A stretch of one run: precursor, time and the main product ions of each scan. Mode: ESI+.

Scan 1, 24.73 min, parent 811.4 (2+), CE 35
intense [33-100%] at m/z 680.1 736.6.
moderate [8-33%] at m/z 665.8 681.0 722.7 737.6 787.8 788.6 1164.5 1165.6.
faint [0-8%] at m/z 666.5 723.7 727.7 793.2 794.0 801.8 1065.5 1066.5 1166.6 1221.5 1222.6.

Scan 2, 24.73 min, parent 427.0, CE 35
intense [33-100%] at m/z 411.0.
moderate [8-33%] at m/z 412.0.
faint [0-8%] at m/z 278.2 395.1 408.7.

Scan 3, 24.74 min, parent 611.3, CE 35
intense [33-100%] at m/z 397.2 398.3 448.2 449.2.
moderate [8-33%] at m/z 195.1 366.2 369.2 399.2 436.3 437.2 450.2 578.3 579.3.
faint [0-8%] at m/z 196.1 236.2 237.2 365.2 367.2 368.2 438.3 592.3 593.3.

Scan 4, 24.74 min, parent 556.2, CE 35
intense [33-100%] at m/z 371.2 373.0 510.0 512.0 520.7 527.0 538.2 539.2 542.0.
moderate [8-33%] at m/z 227.1 355.1 356.9 369.3 390.0 397.0 428.6 435.0 438.4 441.2 470.7 472.3 509.3 513.4 523.9 531.3 537.4 541.3 543.7.

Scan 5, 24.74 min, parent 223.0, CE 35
intense [33-100%] at m/z 207.1.
faint [0-8%] at m/z 209.1.

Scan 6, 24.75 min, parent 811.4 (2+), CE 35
intense [33-100%] at m/z 680.1 736.6.
moderate [8-33%] at m/z 666.1 681.0 722.6 737.5 788.1 1164.5 1165.5.
faint [0-8%] at m/z 723.5 727.6 789.0 793.2 794.0 801.7 994.4 1065.5 1066.5 1221.6 1222.6.

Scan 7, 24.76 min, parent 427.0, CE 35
intense [33-100%] at m/z 410.9.
moderate [8-33%] at m/z 412.0.
faint [0-8%] at m/z 278.1 382.8 395.0 396.1 409.2.

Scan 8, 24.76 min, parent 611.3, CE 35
intense [33-100%] at m/z 397.2 398.2 448.3 449.2 578.2.
moderate [8-33%] at m/z 195.1 366.2 369.2 399.2 437.2 450.3 579.2.
faint [0-8%] at m/z 196.2 236.1 237.2 365.2 368.1 435.3 436.2 593.3.

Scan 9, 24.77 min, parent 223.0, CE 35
intense [33-100%] at m/z 207.0.
faint [0-8%] at m/z 209.1.

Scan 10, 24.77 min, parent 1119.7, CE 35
intense [33-100%] at m/z 990.5 1075.4 1101.7.
moderate [8-33%] at m/z 796.5 1119.3.

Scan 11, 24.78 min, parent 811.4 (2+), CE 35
intense [33-100%] at m/z 680.1 736.6.
moderate [8-33%] at m/z 666.0 681.0 722.7 737.5 788.1 1164.5 1165.5.
faint [0-8%] at m/z 456.2 723.6 728.0 789.1 793.3 794.1 801.8 1065.5 1066.5 1166.6 1221.5 1222.6.

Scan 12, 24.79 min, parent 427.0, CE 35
intense [33-100%] at m/z 410.9.
moderate [8-33%] at m/z 412.0.
faint [0-8%] at m/z 278.2 380.6 395.1.

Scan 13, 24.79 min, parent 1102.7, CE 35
intense [33-100%] at m/z 665.3 666.3 1084.7.
moderate [8-33%] at m/z 485.3 486.2 607.2 608.4 647.3 648.3 989.4 1044.5 1083.5.
faint [0-8%] at m/z 339.3 340.2 487.3 504.2 505.4 535.5 598.4 713.5 746.4 835.2 892.5 893.3 971.5 1043.4.

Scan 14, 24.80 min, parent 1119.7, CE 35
intense [33-100%] at m/z 663.0 888.4 973.5 1102.3.
moderate [8-33%] at m/z 851.6 971.4 1078.5.

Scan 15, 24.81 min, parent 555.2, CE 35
intense [33-100%] at m/z 370.9 372.0 508.9 520.3 531.4 537.0 542.9.
moderate [8-33%] at m/z 355.1 356.2 456.3 457.8 472.3 487.8 490.2 491.5 506.0 509.9 511.6 519.5 522.9 525.1 526.6 527.9 536.3 538.7 540.0 544.7 548.6.

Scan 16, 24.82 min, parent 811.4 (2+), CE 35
intense [33-100%] at m/z 679.9 680.5 736.4 737.0.
moderate [8-33%] at m/z 666.0 722.7 737.9 788.1 789.1 793.1 801.8 1065.5 1164.5 1165.5 1221.5.
faint [0-8%] at m/z 308.2 456.3 666.9 681.4 727.6 728.6 793.8 794.7 994.4 995.6 1066.6 1166.6 1222.6.

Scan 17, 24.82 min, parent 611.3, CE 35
intense [33-100%] at m/z 397.2 398.2 448.3 449.2.
moderate [8-33%] at m/z 195.1 366.2 369.2 399.3 436.2 437.2 450.3 578.3 579.4.
faint [0-8%] at m/z 174.2 196.2 236.2 237.3 365.2 367.3 368.2 593.3.

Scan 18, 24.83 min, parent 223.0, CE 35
intense [33-100%] at m/z 207.1.
faint [0-8%] at m/z 209.0.

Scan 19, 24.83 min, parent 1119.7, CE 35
intense [33-100%] at m/z 913.5 927.8 965.0 994.3.
moderate [8-33%] at m/z 357.2 961.4 1065.1 1102.5.

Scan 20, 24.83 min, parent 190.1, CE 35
intense [33-100%] at m/z 145.0 149.2 169.2 175.0 178.0.
moderate [8-33%] at m/z 134.2 146.9 161.5 164.7 172.2 173.2 180.9.
faint [0-8%] at m/z 72.1 93.7 132.2 146.0 158.0 159.7 174.1 176.2 180.1 182.0.

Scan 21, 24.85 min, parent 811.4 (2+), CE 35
intense [33-100%] at m/z 680.1 736.6.
moderate [8-33%] at m/z 681.1 722.7 737.6 787.8 788.4 1164.6 1165.7.
faint [0-8%] at m/z 665.8 666.4 727.8 793.2 794.1 801.7 994.4 1065.5 1066.5 1221.5 1222.6.

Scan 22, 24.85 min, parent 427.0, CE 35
intense [33-100%] at m/z 410.9.
moderate [8-33%] at m/z 395.0 412.0.
faint [0-8%] at m/z 278.1 409.0.

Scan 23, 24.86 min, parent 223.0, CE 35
intense [33-100%] at m/z 207.1.
faint [0-8%] at m/z 209.0.

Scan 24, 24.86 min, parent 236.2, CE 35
intense [33-100%] at m/z 86.1 166.1.
moderate [8-33%] at m/z 87.1 151.1.
faint [0-8%] at m/z 221.2.

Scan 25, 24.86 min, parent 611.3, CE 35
intense [33-100%] at m/z 397.3 398.3 448.2 449.2.
moderate [8-33%] at m/z 195.0 366.2 369.3 399.3 437.3 450.3 578.3 579.4.
faint [0-8%] at m/z 196.2 236.2 237.3 365.1 368.3 435.2 436.3 438.3 592.3 593.2.

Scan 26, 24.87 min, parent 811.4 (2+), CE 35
intense [33-100%] at m/z 680.1 736.4 737.0 788.2.
moderate [8-33%] at m/z 666.1 680.9 722.7 793.5 801.8 1065.6 1164.5 1165.6 1221.5.
faint [0-8%] at m/z 308.2 456.2 667.0 681.6 723.6 728.2 737.9 789.0 794.6 802.5 994.5 995.6 1066.6 1166.6 1222.5.

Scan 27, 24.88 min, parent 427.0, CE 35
intense [33-100%] at m/z 410.9.
moderate [8-33%] at m/z 278.1 411.9.
faint [0-8%] at m/z 380.9 383.0 395.0 409.1.

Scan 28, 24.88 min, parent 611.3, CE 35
intense [33-100%] at m/z 397.2 398.3 448.2 449.2.
moderate [8-33%] at m/z 195.1 366.3 369.2 399.3 437.2 450.3 578.3.
faint [0-8%] at m/z 196.1 236.1 237.2 337.2 365.4 367.3 368.2 435.3 436.2 579.3 592.3 593.3.

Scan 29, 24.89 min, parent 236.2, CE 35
intense [33-100%] at m/z 86.1 166.1.
moderate [8-33%] at m/z 87.2.
faint [0-8%] at m/z 151.1.

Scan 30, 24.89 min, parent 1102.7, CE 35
intense [33-100%] at m/z 665.3 666.4 1084.8.
moderate [8-33%] at m/z 339.2 485.2 486.3 607.3 608.4 647.3 648.3 891.8 892.5 893.5 971.5 1044.5 1084.1.
faint [0-8%] at m/z 504.4 505.2 515.2 633.5 746.3 860.1 989.5 1043.4.

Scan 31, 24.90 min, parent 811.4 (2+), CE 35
intense [33-100%] at m/z 680.1 736.3 737.1.
moderate [8-33%] at m/z 666.1 681.1 722.5 727.8 788.1 789.1 793.7 1065.5 1164.6 1165.5.
faint [0-8%] at m/z 308.1 456.2 538.4 667.0 723.3 728.6 738.0 801.7 994.5 1066.5 1166.6 1221.5 1222.5 1223.6.

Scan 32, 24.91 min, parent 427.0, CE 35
intense [33-100%] at m/z 411.0.
moderate [8-33%] at m/z 412.0.
faint [0-8%] at m/z 278.1 395.0.

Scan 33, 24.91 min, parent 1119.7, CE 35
intense [33-100%] at m/z 485.0 1088.2.
moderate [8-33%] at m/z 1031.2.

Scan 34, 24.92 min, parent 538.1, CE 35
intense [33-100%] at m/z 519.9.
moderate [8-33%] at m/z 446.0 481.0 491.1 492.2 505.0 505.9 522.0 524.1.
faint [0-8%] at m/z 283.2 372.4 422.0 425.6 442.9 469.8 482.3 484.5 493.0 494.0 494.9 507.0 512.2 520.8 523.0 525.8 526.6.

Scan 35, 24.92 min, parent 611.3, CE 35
intense [33-100%] at m/z 397.3 398.3 448.2 449.2.
moderate [8-33%] at m/z 195.0 366.2 369.2 399.3 437.2 450.3 578.3 579.3.
faint [0-8%] at m/z 196.2 236.2 237.2 365.3 367.2 368.2 435.3 436.2 577.7 593.3.

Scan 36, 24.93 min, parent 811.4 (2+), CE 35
intense [33-100%] at m/z 680.1 736.4 737.1.
moderate [8-33%] at m/z 665.8 666.5 681.1 722.7 727.7 788.1 793.2 801.7 1065.4 1066.5 1164.6 1165.6 1221.6.
faint [0-8%] at m/z 308.3 456.3 538.3 723.5 728.5 738.0 789.1 794.0 994.5 1166.7 1222.6.

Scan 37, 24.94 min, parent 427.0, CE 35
intense [33-100%] at m/z 410.9.
moderate [8-33%] at m/z 278.1 412.0.
faint [0-8%] at m/z 383.0 395.0 409.2.

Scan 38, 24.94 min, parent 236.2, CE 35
intense [33-100%] at m/z 86.1 166.1.
moderate [8-33%] at m/z 87.2.
faint [0-8%] at m/z 151.1.

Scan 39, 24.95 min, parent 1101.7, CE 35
intense [33-100%] at m/z 665.3 666.3 1084.7.
moderate [8-33%] at m/z 485.4 486.3 607.3 647.4 648.4 891.8 892.5 1043.6 1044.5.
faint [0-8%] at m/z 339.3 372.3 487.3 504.3 505.3 536.5 608.2 620.3 834.7 874.3 893.3 971.5 989.6 1074.5 1084.0.

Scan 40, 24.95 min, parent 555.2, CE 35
intense [33-100%] at m/z 371.4 372.1 536.6 537.4 548.8.
moderate [8-33%] at m/z 240.1 253.1 333.3 355.1 356.1 362.4 457.8 461.8 467.2 468.5 488.3 506.5 508.8 512.2 514.0 519.8 528.7 531.5 533.2 538.4 539.4 542.7 545.8.

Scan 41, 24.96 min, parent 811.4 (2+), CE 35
intense [33-100%] at m/z 680.1 736.6.
moderate [8-33%] at m/z 665.8 666.6 681.0 722.3 723.0 737.4 788.1 1164.6 1165.6.
faint [0-8%] at m/z 671.2 727.6 788.9 793.2 794.1 801.9 994.5 1065.5 1066.5 1166.6 1221.6 1222.6.

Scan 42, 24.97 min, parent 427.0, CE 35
intense [33-100%] at m/z 410.9.
moderate [8-33%] at m/z 278.1 412.0.
faint [0-8%] at m/z 395.0.

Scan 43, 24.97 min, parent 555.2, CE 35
intense [33-100%] at m/z 371.0 372.0 511.7 536.2 537.3 539.7.
moderate [8-33%] at m/z 356.0 426.6 458.0 467.3 468.7 472.1 482.3 502.8 504.0 508.9 513.8 519.2 520.1 526.8 529.2 531.3 534.6 538.4 542.7 543.4 548.2 554.8.

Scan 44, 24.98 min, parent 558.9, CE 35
intense [33-100%] at m/z 462.6 471.8.
moderate [8-33%] at m/z 456.4 462.0 465.7 471.2 503.5 509.4 543.9 546.5 547.2.
faint [0-8%] at m/z 497.2 498.1 502.8 510.2 543.2.

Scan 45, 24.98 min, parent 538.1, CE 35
intense [33-100%] at m/z 520.0.
moderate [8-33%] at m/z 445.1 446.0 491.1 492.2 504.9 506.1 507.1 521.4 522.2 523.0 529.3.
faint [0-8%] at m/z 282.3 371.4 442.3 469.7 471.7 474.1 477.4 478.2 487.4 488.9 497.0 502.0 514.7 516.7 517.7 519.4.

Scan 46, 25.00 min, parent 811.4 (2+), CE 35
intense [33-100%] at m/z 680.1 736.6.
moderate [8-33%] at m/z 666.5 722.6 737.5 788.1 1065.5 1164.6 1165.6.
faint [0-8%] at m/z 665.8 681.1 727.7 789.0 792.8 793.6 801.7 994.5 1166.6 1221.6 1222.6.

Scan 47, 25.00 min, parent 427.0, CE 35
intense [33-100%] at m/z 411.0.
moderate [8-33%] at m/z 411.9.
faint [0-8%] at m/z 278.0 394.8 409.2.

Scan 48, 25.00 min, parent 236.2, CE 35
intense [33-100%] at m/z 86.1 166.1.
moderate [8-33%] at m/z 87.1 151.1.
faint [0-8%] at m/z 221.2.

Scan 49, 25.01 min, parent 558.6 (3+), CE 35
intense [33-100%] at m/z 462.5 471.7.
moderate [8-33%] at m/z 456.4 461.8 465.7 503.4 544.0 546.3 547.2.
faint [0-8%] at m/z 433.6 497.1 497.9 502.8 509.2 509.8 537.1 583.3 698.1 706.9.

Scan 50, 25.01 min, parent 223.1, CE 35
intense [33-100%] at m/z 207.0.
faint [0-8%] at m/z 209.0.

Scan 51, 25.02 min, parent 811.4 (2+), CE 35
intense [33-100%] at m/z 679.9 680.6 736.4 737.1.
moderate [8-33%] at m/z 666.1 722.7 727.7 788.1 789.1 793.6 802.1 1065.5 1164.6 1165.6 1221.6.
faint [0-8%] at m/z 308.2 439.3 555.4 667.0 671.5 723.6 738.0 792.8 994.4 1066.5 1166.6 1222.6 1223.5.

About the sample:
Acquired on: LTQ-FT (Thermo Fisher Scientific)
This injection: a blank or control run
Data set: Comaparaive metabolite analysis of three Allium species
